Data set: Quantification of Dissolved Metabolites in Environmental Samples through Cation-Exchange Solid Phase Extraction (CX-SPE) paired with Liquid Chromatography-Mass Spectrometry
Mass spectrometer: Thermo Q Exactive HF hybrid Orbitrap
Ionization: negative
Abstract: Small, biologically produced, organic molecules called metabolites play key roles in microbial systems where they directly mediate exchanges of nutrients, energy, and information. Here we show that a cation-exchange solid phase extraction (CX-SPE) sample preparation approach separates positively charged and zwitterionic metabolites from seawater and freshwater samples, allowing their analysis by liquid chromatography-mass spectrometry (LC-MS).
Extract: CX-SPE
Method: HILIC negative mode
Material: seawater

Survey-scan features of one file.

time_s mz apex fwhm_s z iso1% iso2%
19 93.018 4.2e4 21 - - -
19 146.024 8.7e4 86 - - -
19 129.030 3.9e4 5 - - -
20 61.027 6.8e4 19 - - -
20 227.308 4.2e4 6 - - -
21 208.934 7.6e4 15 - - -
23 239.140 1.3e5 162 - - -
23 170.082 4.6e4 65 - - -
23 128.034 9.9e4 44 - - -
23 61.005 5.9e4 25 - - -
24 199.098 5.8e4 47 - - -
24 94.038 4.7e4 10 - - -
25 61.017 6.9e4 23 - - -
25 281.249 5.5e4 84 - - -
25 181.991 4.0e4 11 - - -
26 101.023 6.3e4 86 - - -
26 100.960 6.0e4 32 - - -
27 96.056 2.2e5 26 - - -
27 72.008 1.8e5 70 - - -
27 134.071 1.4e5 7 - - -
27 76.987 1.0e5 6 - - -
27 84.044 6.9e4 19 - - -
28 61.996 2.7e5 7 - - -
28 122.035 2.6e5 5 - - -
28 108.019 1.9e5 6 - - -
28 149.046 1.8e5 5 - - -
28 123.067 1.8e5 4 - - -
28 69.008 1.5e5 5 - - -
28 216.089 1.2e5 10 - - -
28 104.024 1.1e5 6 - - -
28 84.019 8.1e4 11 - - -
28 94.040 7.9e4 8 - - -
28 110.043 7.9e4 9 - - -
28 61.998 7.4e4 9 - - -
28 61.036 7.4e4 30 - - -
28 187.073 5.6e4 10 - - -
28 137.046 5.2e4 26 - - -
28 215.010 4.9e4 35 - - -
28 76.003 4.8e4 20 - - -
28 211.074 4.6e4 5 - - -
28 129.030 4.5e4 22 - - -
28 205.073 3.9e4 25 - - -
29 95.975 1.2e5 61 - - -
29 238.128 6.9e4 80 - - -
29 156.066 6.8e4 80 - - -
29 117.091 6.4e4 54 - - -
29 147.019 4.7e4 11 - - -
30 146.046 5.0e4 13 - - -
30 117.055 4.4e4 27 - - -
31 61.001 2.6e5 8 - - -
31 152.035 4.8e4 58 - - -
32 167.053 1.4e5 18 - - -
32 115.050 4.1e4 34 - - -
33 186.078 2.8e5 19 - - -
33 90.009 2.8e5 18 - - -
33 162.078 1.6e5 19 - - -
33 185.083 1.3e5 27 - - -
33 115.029 1.1e5 7 - - -
33 188.094 8.6e4 15 - - -
33 162.959 7.2e4 47 - - -
33 131.043 5.4e4 13 - - -
33 180.077 5.0e4 14 - - -
33 170.046 4.9e4 9 - - -
33 178.054 4.8e4 76 - - -
33 218.105 4.4e4 15 - - -
33 176.057 4.2e4 28 - - -
34 173.083 1.6e5 24 - - -
34 225.089 9.8e4 20 - - -
34 227.289 5.8e4 6 - - -
34 269.104 4.5e4 73 - - -
34 101.035 4.2e4 29 - - -
35 100.039 2.1e5 89 - - -
35 230.105 4.8e4 18 - - -
35 149.071 4.2e4 13 - - -
37 122.035 2.9e5 9 - - -
37 134.071 1.3e5 21 - - -
37 109.051 8.6e4 20 - - -
37 191.094 7.1e4 35 - - -
37 146.054 5.8e4 23 - - -
37 178.073 4.6e4 13 - - -
37 172.070 4.6e4 17 - - -
37 93.045 4.4e4 17 - - -
39 61.017 8.5e4 6 - - -
39 149.083 4.4e4 23 - - -
40 122.035 1.7e5 5 - - -
40 224.013 1.2e5 81 - - -
40 157.086 4.5e4 73 - - -
40 150.030 4.4e4 43 - - -
41 285.271 4.0e4 52 - - -
42 113.060 4.9e4 41 - - -
43 184.109 8.2e4 79 - - -
43 242.105 4.1e4 21 - - -
44 61.002 1.2e5 8 - - -
45 176.082 5.4e4 26 - - -
45 158.035 4.2e4 16 - - -
46 227.278 4.4e4 6 - - -
47 238.109 2.5e5 163 - - -
47 326.188 4.8e4 58 - - -
47 110.939 4.6e4 84 - - -
48 80.916 4.2e4 22 - - -
49 79.956 2.2e5 14 - - -
50 248.054 1.0e5 86 - - -
54 312.012 8.4e4 30 - - -
55 122.035 2.4e5 7 - - -
55 134.071 1.3e5 7 - - -
55 139.062 4.3e4 14 - - -
55 61.010 3.9e4 8 - - -
56 79.956 1.5e5 7 - - -
56 147.019 4.8e4 51 - - -
56 61.007 4.0e4 11 - - -
57 272.019 1.6e5 79 - - -
60 200.057 5.4e4 27 - - -
61 146.072 2.1e5 20 - - -
61 96.056 1.9e5 30 - - -
61 198.078 1.6e5 20 - - -
61 89.013 1.4e5 20 - - -
61 167.053 1.3e5 27 - - -
61 133.040 1.1e5 8 - - -
61 183.067 1.1e5 25 - - -
61 239.106 7.9e4 13 - - -
61 228.089 7.3e4 8 - - -
61 203.093 7.3e4 8 - - -
61 176.082 6.3e4 32 - - -
61 193.073 5.6e4 21 - - -
61 211.074 5.5e4 13 - - -
61 197.083 4.8e4 31 - - -
61 147.031 4.7e4 25 - - -
61 176.094 4.3e4 12 - - -
61 215.082 4.2e4 7 - - -
61 242.105 4.1e4 25 - - -
61 252.101 4.1e4 33 - - -
62 144.056 2.2e5 20 - - -
62 160.062 1.1e5 7 - - -
62 122.071 9.3e4 8 - - -
62 139.050 9.2e4 7 - - -
62 135.030 8.9e4 8 - - -
62 201.078 8.6e4 15 - - -
62 204.089 7.5e4 14 - - -
62 169.052 7.1e4 58 - - -
62 179.057 6.4e4 27 - - -
62 227.105 6.4e4 10 - - -
62 230.105 6.1e4 26 - - -
62 187.073 5.8e4 14 - - -
62 178.073 5.5e4 19 - - -
62 255.100 5.5e4 21 - - -
62 239.113 5.2e4 73 - - -
62 218.105 5.0e4 18 - - -
62 223.074 4.9e4 18 - - -
62 178.062 4.8e4 25 - - -
62 205.073 4.6e4 11 - - -
62 119.048 4.4e4 13 - - -
62 176.046 4.0e4 10 - - -
63 150.030 5.0e4 31 - - -
63 94.004 4.2e4 4 - - -
64 69.008 1.1e5 8 - - -
64 158.035 4.4e4 22 - - -
64 273.077 3.9e4 24 - - -
65 136.991 6.5e4 16 - - -
65 61.036 4.8e4 21 - - -
66 227.259 4.6e4 6 - - -
67 61.002 1.9e5 12 - - -
69 79.956 1.8e5 17 - - -
69 154.947 1.1e5 87 - - -
69 201.089 6.2e4 10 - - -
69 265.157 4.7e4 77 - - -
70 355.099 1.4e5 124 - - -
70 337.907 1.1e5 90 - - -
70 93.045 5.8e4 5 - - -
70 146.046 4.5e4 25 - - -
70 227.254 4.4e4 14 - - -
72 138.030 5.9e4 30 - - -
72 241.085 4.6e4 27 - - -
72 170.101 4.3e4 30 - - -
72 312.172 4.3e4 23 - - -
72 180.078 4.0e4 24 - - -
72 240.089 4.2e4 25 - - -
73 162.030 4.3e4 30 - - -
73 182.047 4.3e4 27 - - -
73 173.957 4.1e4 19 - - -
75 172.957 2.5e5 78 - - -
75 151.051 4.5e4 28 - - -
76 191.057 6.4e4 11 - - -
76 117.045 6.0e4 30 - - -
76 176.057 6.0e4 23 - - -
76 215.093 4.8e4 11 - - -
76 139.975 4.5e4 7 - - -
76 125.071 4.0e4 23 - - -
77 93.008 2.0e5 8 - - -
77 162.078 1.7e5 8 - - -
77 108.019 1.4e5 11 - - -
77 94.029 9.8e4 31 - - -
77 76.987 8.6e4 8 - - -
77 134.059 7.2e4 8 - - -
77 199.074 6.5e4 34 - - -
77 137.046 6.0e4 22 - - -
77 229.085 5.1e4 7 - - -
77 149.083 4.7e4 8 - - -
77 421.170 4.6e4 39 - - -
77 126.030 4.4e4 28 - - -
77 94.004 4.3e4 5 - - -
77 227.247 4.3e4 8 - - -
77 147.056 4.1e4 4 - - -
80 250.145 1.4e5 9 - - -
81 311.169 1.9e5 87 - - -
81 297.154 9.9e4 10 - - -
81 61.017 8.8e4 5 - - -
81 111.044 4.5e4 57 - - -
82 236.031 2.0e5 7 - - -
82 265.148 1.2e5 9 - - -
82 379.069 1.1e5 8 - - -
82 297.073 6.5e4 7 - - -
82 292.084 6.3e4 8 - - -
82 134.864 5.8e4 23 - - -
82 152.035 4.7e4 5 - - -
82 223.074 4.7e4 11 - - -
82 228.205 4.2e4 10 - - -
83 253.083 2.9e5 8 - - -
83 393.081 1.4e5 8 1 22 -
83 240.065 1.2e5 8 - - -
83 293.079 1.1e5 6 - - -
83 281.079 7.2e4 4 - - -
83 219.078 6.6e4 7 - - -
83 152.071 5.2e4 79 - - -
83 449.144 4.9e4 8 - - -
83 267.063 4.6e4 6 - - -
84 253.047 1.1e5 7 - - -
84 279.063 5.2e4 6 - - -
85 351.038 1.7e5 7 1 23 -
85 302.043 1.5e5 7 - - -
85 236.093 1.3e5 8 - - -
85 261.052 1.0e5 7 - - -
85 275.032 8.7e4 6 - - -
85 262.073 6.7e4 10 - - -
85 305.086 6.4e4 7 - - -
85 242.006 5.5e4 4 - - -
85 365.053 5.1e4 6 - - -
85 341.141 4.9e4 4 - - -
85 278.068 4.8e4 8 - - -
85 169.834 4.5e4 6 - - -
85 289.047 4.4e4 6 - - -
85 276.088 4.4e4 9 - - -
86 293.176 2.7e5 10 1 21 -
86 225.052 2.5e5 7 - - -
86 298.072 2.3e5 7 1 19 -
86 253.145 2.2e5 7 - - -
86 239.129 1.4e5 7 - - -
86 168.989 1.2e5 5 - - -
86 288.019 1.1e5 6 - - -
86 252.052 8.0e4 6 - - -
86 300.088 6.9e4 9 - - -
86 195.139 5.9e4 6 - - -
86 119.034 5.9e4 27 - - -
86 306.114 5.7e4 5 - - -
86 254.042 5.3e4 5 - - -
86 96.969 5.1e4 11 - - -
86 225.077 5.0e4 23 - - -
86 427.069 4.8e4 6 - - -
86 379.139 4.7e4 9 - - -
87 247.098 1.7e5 19 - - -
87 231.160 1.2e5 9 - - -
87 247.037 1.1e5 7 - - -
87 213.186 1.0e5 9 - - -
87 206.021 4.1e4 7 - - -
87 260.093 4.0e4 7 - - -
88 208.000 2.0e5 7 - - -
88 209.155 1.5e5 7 - - -
88 272.061 1.3e5 7 - - -
88 301.145 9.7e4 11 - - -
88 247.062 9.7e4 11 - - -
88 235.061 9.2e4 8 - - -
88 241.010 9.0e4 7 - - -
88 313.145 8.6e4 12 - - -
88 236.057 8.1e4 11 - - -
88 204.066 5.2e4 5 - - -
88 343.102 4.3e4 6 - - -
88 191.046 2.8e5 7 - - -
88 229.018 2.3e5 7 - - -
88 169.061 5.3e4 8 - - -
88 343.065 5.3e4 7 - - -
89 237.093 2.2e5 7 - - -
89 287.129 1.8e5 14 1 24 -
89 265.083 1.4e5 7 - - -
89 283.134 1.3e5 8 - - -
89 299.129 1.1e5 15 - - -
89 281.083 1.1e5 10 - - -
89 328.029 9.8e4 6 - - -
89 281.119 8.7e4 13 - - -
89 317.050 8.3e4 7 - - -
89 285.150 7.2e4 8 - - -
89 329.086 7.2e4 9 - - -
89 225.060 6.0e4 7 - - -
89 264.089 5.6e4 10 - - -
89 343.156 4.8e4 7 - - -
90 278.119 2.9e5 7 1 24 -
90 111.055 2.7e5 15 - - -
90 95.024 2.7e5 19 - - -
90 224.020 2.2e5 7 - - -
90 257.119 1.7e5 12 - - -
90 261.114 1.7e5 24 - - -
90 108.019 1.6e5 13 - - -
90 289.055 1.6e5 8 - - -
90 281.151 1.5e5 7 - - -
90 225.016 1.4e5 9 - - -
90 221.045 1.2e5 8 - - -
90 232.025 8.6e4 4 - - -
90 233.155 8.4e4 22 - - -
90 164.035 8.0e4 9 - - -
90 303.070 7.9e4 7 - - -
90 295.099 7.6e4 15 - - -
90 327.125 7.0e4 13 - - -
90 109.051 6.7e4 9 - - -
90 311.094 5.9e4 9 - - -
90 329.104 5.3e4 8 - - -
90 235.134 4.1e4 5 - - -
91 315.071 1.6e5 17 - - -
91 229.124 1.3e5 13 - - -
91 279.103 1.3e5 10 - - -
91 217.144 1.1e5 8 - - -
91 115.029 1.1e5 10 - - -
91 277.145 1.1e5 9 - - -
91 247.134 1.0e5 7 - - -
91 261.077 1.0e5 22 - - -
91 266.104 9.7e4 7 - - -
91 174.067 9.4e4 17 - - -
91 133.059 8.1e4 7 - - -
91 108.039 6.6e4 7 - - -
91 293.119 5.8e4 7 - - -
91 169.053 5.7e4 12 - - -
91 219.139 5.7e4 9 - - -
91 331.156 5.7e4 10 - - -
91 291.161 5.3e4 11 - - -
91 146.054 5.0e4 5 - - -
91 178.087 4.7e4 6 - - -
92 279.034 2.4e5 8 - - -
92 251.108 1.5e5 7 - - -
92 207.066 1.5e5 21 - - -
92 152.035 1.3e5 7 - - -
92 315.034 1.3e5 11 - - -
92 267.103 1.3e5 7 - - -
92 275.093 1.3e5 24 - - -
92 259.134 1.1e5 11 - - -
92 297.078 1.0e5 8 - - -
92 317.140 9.5e4 24 - - -
92 215.054 8.0e4 5 - - -
92 243.140 6.9e4 8 - - -
92 325.110 6.3e4 8 - - -
93 259.098 3.1e5 10 - - -
93 258.045 2.5e5 13 - - -
93 190.025 2.3e5 6 - - -
93 303.034 1.7e5 6 - - -
93 245.082 1.6e5 20 - - -
93 235.113 1.6e5 7 - - -
93 289.109 1.4e5 12 - - -
93 285.114 1.4e5 15 - - -
93 271.135 1.4e5 9 - - -
93 205.124 9.6e4 6 - - -
93 233.046 9.6e4 7 - - -
93 227.239 9.4e4 7 - - -
93 325.145 9.1e4 9 - - -
93 367.032 9.0e4 7 - - -
94 301.055 2.9e5 8 - - -
94 251.072 2.7e5 16 - - -
94 217.087 1.8e5 11 - - -
94 255.140 1.3e5 7 - - -
94 183.139 1.1e5 9 - - -
94 283.098 9.3e4 21 - - -
94 84.019 8.5e4 34 - - -
95 203.108 2.1e5 12 - - -
95 215.108 1.9e5 8 - - -
95 217.124 1.8e5 9 - - -
95 219.066 1.8e5 19 - - -
95 271.098 1.7e5 17 - - -
95 329.013 1.7e5 7 - - -
95 221.118 1.2e5 11 - - -
95 319.156 7.1e4 12 - - -
95 222.041 6.6e4 9 - - -
96 258.008 2.7e5 6 - - -
96 233.119 2.5e5 10 - - -
96 99.019 2.1e5 19 - - -
96 245.119 2.0e5 16 - - -
96 179.071 1.8e5 9 - - -
96 201.149 1.6e5 15 - - -
96 301.018 1.5e5 8 - - -
96 135.035 1.4e5 10 - - -
96 297.114 1.3e5 15 - - -
96 235.098 1.3e5 9 - - -
96 146.035 1.2e5 23 - - -
96 473.284 1.1e5 7 - - -
96 301.109 1.1e5 22 - - -
96 378.147 1.1e5 8 - - -
96 308.027 8.7e4 5 - - -
96 334.033 8.5e4 10 - - -
96 215.128 8.1e4 18 - - -
96 201.092 7.8e4 17 - - -
97 107.024 2.9e5 11 - - -
97 191.108 2.9e5 9 - - -
97 198.079 2.8e5 6 - - -
97 93.008 2.8e5 5 - - -
97 146.072 2.8e5 5 - - -
97 108.056 2.8e5 13 - - -
